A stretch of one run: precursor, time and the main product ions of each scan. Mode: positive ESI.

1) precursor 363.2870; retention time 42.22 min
m/z (Th) | rel_int [%]
89.060 | 10
89.100 | 5
90.977 | 100
126.077 | 5
158.964 | 48
164.920 | 34
294.878 | 7
363.288 | 50

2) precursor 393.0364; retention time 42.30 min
m/z (Th) | rel_int [%]
79.023 | 2
83.115 | 2
89.060 | 10
133.086 | 4
149.023 | 72
150.027 | 55
151.028 | 13
167.034 | 4
199.169 | 3
217.018 | 100
324.939 | 4
335.303 | 2
350.994 | 2
387.416 | 3
393.034 | 19

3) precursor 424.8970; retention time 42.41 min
m/z (Th) | rel_int [%]
85.102 | 4
89.060 | 29
90.977 | 100
110.059 | 3
116.115 | 4
118.899 | 4
133.086 | 7
163.139 | 4
163.155 | 4
220.934 | 93
288.920 | 20
357.149 | 4

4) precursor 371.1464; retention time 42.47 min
m/z (Th) | rel_int [%]
89.060 | 30
92.111 | 4
116.968 | 22
133.086 | 8
165.078 | 5
195.036 | 48
268.262 | 9
371.146 | 100

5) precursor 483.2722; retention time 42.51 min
m/z (Th) | rel_int [%]
80.949 | 7
90.977 | 7
92.106 | 11
157.191 | 7
220.935 | 21
381.687 | 5
457.837 | 6
483.272 | 100

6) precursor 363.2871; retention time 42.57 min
m/z (Th) | rel_int [%]
89.060 | 21
90.977 | 100
135.104 | 4
158.964 | 45
164.920 | 33
201.981 | 4
203.006 | 5
258.944 | 4
271.208 | 4
297.817 | 5
310.051 | 5
335.082 | 5
363.286 | 50

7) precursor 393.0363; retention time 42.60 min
m/z (Th) | rel_int [%]
89.060 | 14
120.987 | 2
149.023 | 73
150.027 | 45
151.029 | 15
167.034 | 3
199.168 | 4
217.018 | 100
393.036 | 13

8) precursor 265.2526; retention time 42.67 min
m/z (Th) | rel_int [%]
79.055 | 7
81.070 | 65
83.086 | 70
85.102 | 11
90.977 | 7
93.070 | 26
95.086 | 78
97.065 | 10
97.102 | 51
107.086 | 26
109.101 | 58
111.081 | 8
111.117 | 29
121.102 | 47
123.117 | 11
128.954 | 12
129.988 | 14
135.117 | 47
137.132 | 7
149.023 | 48
149.132 | 47
163.147 | 16
191.179 | 8
247.241 | 61
247.765 | 7
265.252 | 100

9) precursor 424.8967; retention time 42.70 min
m/z (Th) | rel_int [%]
85.102 | 5
89.060 | 30
90.063 | 4
90.977 | 100
126.074 | 4
133.086 | 18
172.996 | 3
207.937 | 4
213.185 | 4
220.934 | 90
262.715 | 4
288.921 | 22
312.721 | 4
357.144 | 5

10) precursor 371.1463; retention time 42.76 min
m/z (Th) | rel_int [%]
77.992 | 3
89.060 | 29
116.968 | 28
133.086 | 9
169.955 | 4
195.036 | 51
268.263 | 5
371.147 | 100

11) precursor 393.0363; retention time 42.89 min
m/z (Th) | rel_int [%]
80.991 | 2
85.102 | 2
89.060 | 12
102.102 | 2
110.999 | 2
122.078 | 3
149.023 | 81
150.027 | 50
151.028 | 16
167.035 | 3
168.037 | 3
199.168 | 3
217.018 | 100
217.927 | 2
393.034 | 21

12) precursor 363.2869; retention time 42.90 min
m/z (Th) | rel_int [%]
85.102 | 4
89.060 | 20
90.977 | 100
158.964 | 44
164.920 | 26
173.981 | 4
234.812 | 5
244.902 | 5
363.288 | 38

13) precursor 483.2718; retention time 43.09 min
m/z (Th) | rel_int [%]
80.071 | 5
80.949 | 10
90.977 | 10
220.933 | 10
278.891 | 7
412.191 | 6
483.271 | 100

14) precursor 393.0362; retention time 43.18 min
m/z (Th) | rel_int [%]
89.060 | 14
133.086 | 5
149.023 | 82
150.027 | 60
151.028 | 20
167.033 | 5
199.168 | 4
217.018 | 100
238.253 | 3
238.857 | 3
287.260 | 3
297.987 | 3
393.035 | 19

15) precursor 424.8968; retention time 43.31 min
m/z (Th) | rel_int [%]
77.975 | 4
79.088 | 3
81.928 | 3
85.102 | 3
89.060 | 27
90.977 | 100
133.086 | 21
154.953 | 3
220.934 | 80
288.920 | 23
338.259 | 3
357.147 | 5
399.781 | 4

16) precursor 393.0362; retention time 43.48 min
m/z (Th) | rel_int [%]
89.060 | 14
133.085 | 4
133.174 | 3
145.016 | 2
149.023 | 85
150.027 | 52
151.028 | 15
157.057 | 2
167.034 | 4
168.037 | 4
217.018 | 100
324.937 | 3
393.036 | 22

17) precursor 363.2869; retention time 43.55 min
m/z (Th) | rel_int [%]
80.949 | 7
89.060 | 20
90.977 | 100
96.124 | 4
133.085 | 5
158.964 | 30
164.920 | 20
294.876 | 5
356.731 | 4
363.287 | 42

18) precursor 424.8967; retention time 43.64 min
m/z (Th) | rel_int [%]
85.102 | 3
89.060 | 28
90.977 | 100
133.086 | 16
220.934 | 88
276.300 | 3
288.921 | 23
357.143 | 4

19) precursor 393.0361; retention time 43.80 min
m/z (Th) | rel_int [%]
88.122 | 2
89.060 | 12
112.147 | 2
133.086 | 4
149.023 | 89
150.027 | 66
151.029 | 14
167.034 | 3
199.170 | 3
217.018 | 100
283.777 | 3
324.937 | 3
393.037 | 20

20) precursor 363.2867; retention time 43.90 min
m/z (Th) | rel_int [%]
75.047 | 4
78.004 | 3
80.948 | 4
89.060 | 20
90.977 | 100
92.111 | 5
112.887 | 4
158.964 | 38
164.920 | 16
190.002 | 3
244.899 | 4
302.048 | 4
363.287 | 33

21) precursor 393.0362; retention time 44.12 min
m/z (Th) | rel_int [%]
89.060 | 14
133.085 | 3
149.023 | 71
150.027 | 53
151.028 | 12
167.034 | 3
168.037 | 3
199.169 | 3
216.997 | 4
217.018 | 100
224.008 | 2
273.131 | 2
324.935 | 5
393.036 | 17

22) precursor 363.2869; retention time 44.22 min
m/z (Th) | rel_int [%]
80.949 | 4
89.060 | 19
90.977 | 100
158.964 | 42
164.920 | 23
294.707 | 4
363.287 | 53

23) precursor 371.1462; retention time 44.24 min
m/z (Th) | rel_int [%]
89.060 | 30
116.968 | 19
133.086 | 7
195.036 | 43
203.201 | 4
211.118 | 4
254.967 | 4
268.262 | 9
311.788 | 4
371.147 | 100

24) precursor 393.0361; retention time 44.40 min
m/z (Th) | rel_int [%]
89.060 | 11
133.086 | 3
149.023 | 100
150.026 | 71
151.028 | 26
167.034 | 4
168.037 | 3
217.018 | 99
254.170 | 3
316.851 | 3
324.937 | 4
393.035 | 19

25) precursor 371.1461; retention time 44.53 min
m/z (Th) | rel_int [%]
89.060 | 33
92.111 | 4
95.991 | 4
116.968 | 24
129.833 | 5
133.086 | 10
165.078 | 9
195.036 | 55
268.264 | 8
282.987 | 5
371.147 | 100

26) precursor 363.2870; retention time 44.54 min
m/z (Th) | rel_int [%]
89.060 | 17
90.977 | 100
92.111 | 4
94.089 | 3
108.865 | 3
133.086 | 7
134.066 | 3
158.964 | 42
164.921 | 15
184.989 | 4
252.886 | 3
363.287 | 44

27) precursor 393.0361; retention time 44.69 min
m/z (Th) | rel_int [%]
80.055 | 3
89.060 | 14
92.105 | 3
97.069 | 2
116.924 | 3
133.086 | 5
149.023 | 88
150.027 | 64
151.028 | 16
168.037 | 4
199.170 | 3
217.018 | 100
393.038 | 20

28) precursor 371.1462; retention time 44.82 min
m/z (Th) | rel_int [%]
89.060 | 25
116.968 | 17
133.086 | 16
142.849 | 4
165.078 | 4
165.091 | 5
186.230 | 4
195.036 | 42
268.262 | 6
303.192 | 4
305.734 | 4
335.652 | 4
371.146 | 100

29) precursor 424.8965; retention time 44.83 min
m/z (Th) | rel_int [%]
85.102 | 5
89.060 | 31
90.977 | 94
108.008 | 3
133.086 | 14
166.129 | 3
171.913 | 3
220.934 | 100
239.148 | 3
288.922 | 24

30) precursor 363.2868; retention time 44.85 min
m/z (Th) | rel_int [%]
80.949 | 5
83.057 | 3
89.060 | 20
90.977 | 100
140.928 | 4
149.155 | 4
151.832 | 4
158.964 | 49
164.920 | 28
210.109 | 4
244.900 | 7
265.746 | 4
294.878 | 9
312.709 | 4
363.286 | 59

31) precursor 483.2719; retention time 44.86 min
m/z (Th) | rel_int [%]
80.948 | 8
89.060 | 6
90.977 | 17
211.129 | 4
220.934 | 19
267.133 | 5
288.923 | 8
483.270 | 100

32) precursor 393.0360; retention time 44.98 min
m/z (Th) | rel_int [%]
89.060 | 5
90.122 | 2
96.046 | 2
133.086 | 5
149.023 | 100
150.027 | 56
151.028 | 18
167.034 | 5
168.037 | 3
199.169 | 3
217.018 | 86
226.749 | 2
274.915 | 3
324.937 | 6
393.035 | 18

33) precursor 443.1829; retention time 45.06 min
m/z (Th) | rel_int [%]
90.977 | 10
114.128 | 7
131.972 | 6
148.828 | 6
178.995 | 7
191.913 | 7
238.999 | 11
330.903 | 8
430.903 | 7
443.180 | 100

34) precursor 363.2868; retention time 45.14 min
m/z (Th) | rel_int [%]
80.949 | 5
89.060 | 23
90.977 | 100
92.105 | 4
136.971 | 4
158.964 | 34
164.921 | 19
244.900 | 6
294.877 | 6
363.287 | 44

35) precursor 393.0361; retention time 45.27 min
m/z (Th) | rel_int [%]
85.102 | 3
89.060 | 12
92.111 | 5
108.875 | 2
133.086 | 3
149.023 | 74
150.027 | 48
151.028 | 16
167.034 | 4
168.036 | 4
199.170 | 2
217.018 | 100
284.739 | 2
324.935 | 4
336.981 | 2
393.036 | 19

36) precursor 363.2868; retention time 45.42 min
m/z (Th) | rel_int [%]
80.949 | 5
85.101 | 4
89.060 | 17
90.977 | 100
91.995 | 3
133.086 | 4
158.964 | 34
164.920 | 21
202.849 | 4
210.892 | 3
250.914 | 3
266.892 | 4
363.288 | 56

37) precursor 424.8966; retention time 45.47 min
m/z (Th) | rel_int [%]
85.102 | 5
89.060 | 28
90.977 | 94
125.848 | 3
129.901 | 4
132.049 | 4
133.086 | 21
220.934 | 100
288.923 | 25
369.295 | 4

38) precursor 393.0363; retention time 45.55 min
m/z (Th) | rel_int [%]
83.068 | 2
85.101 | 3
89.060 | 13
90.977 | 3
92.111 | 2
104.941 | 2
133.086 | 3
149.023 | 74
150.027 | 47
151.028 | 20
163.194 | 2
167.035 | 5
168.038 | 3
199.169 | 3
217.018 | 100
324.937 | 9
393.035 | 18

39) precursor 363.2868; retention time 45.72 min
m/z (Th) | rel_int [%]
89.060 | 21
90.977 | 100
91.114 | 3
110.009 | 3
133.086 | 5
158.964 | 46
164.921 | 22
244.901 | 4
294.877 | 6
363.287 | 53

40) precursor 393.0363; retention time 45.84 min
m/z (Th) | rel_int [%]
89.060 | 10
92.105 | 4
133.086 | 3
149.023 | 93
150.027 | 64
151.028 | 19
167.034 | 4
168.038 | 3
200.908 | 2
204.087 | 3
217.018 | 100
324.935 | 3
393.038 | 18

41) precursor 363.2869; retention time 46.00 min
m/z (Th) | rel_int [%]
75.940 | 3
85.102 | 3
89.060 | 8
90.977 | 100
127.112 | 4
158.964 | 44
164.921 | 18
195.122 | 4
322.973 | 4
363.286 | 61

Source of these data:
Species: Homo sapiens
MS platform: Exactive (Thermo Scientific)
Run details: treatment: palmitate; material: hepatoma cells; strain: HepG2; extract: chloroform/methanol
Dataset: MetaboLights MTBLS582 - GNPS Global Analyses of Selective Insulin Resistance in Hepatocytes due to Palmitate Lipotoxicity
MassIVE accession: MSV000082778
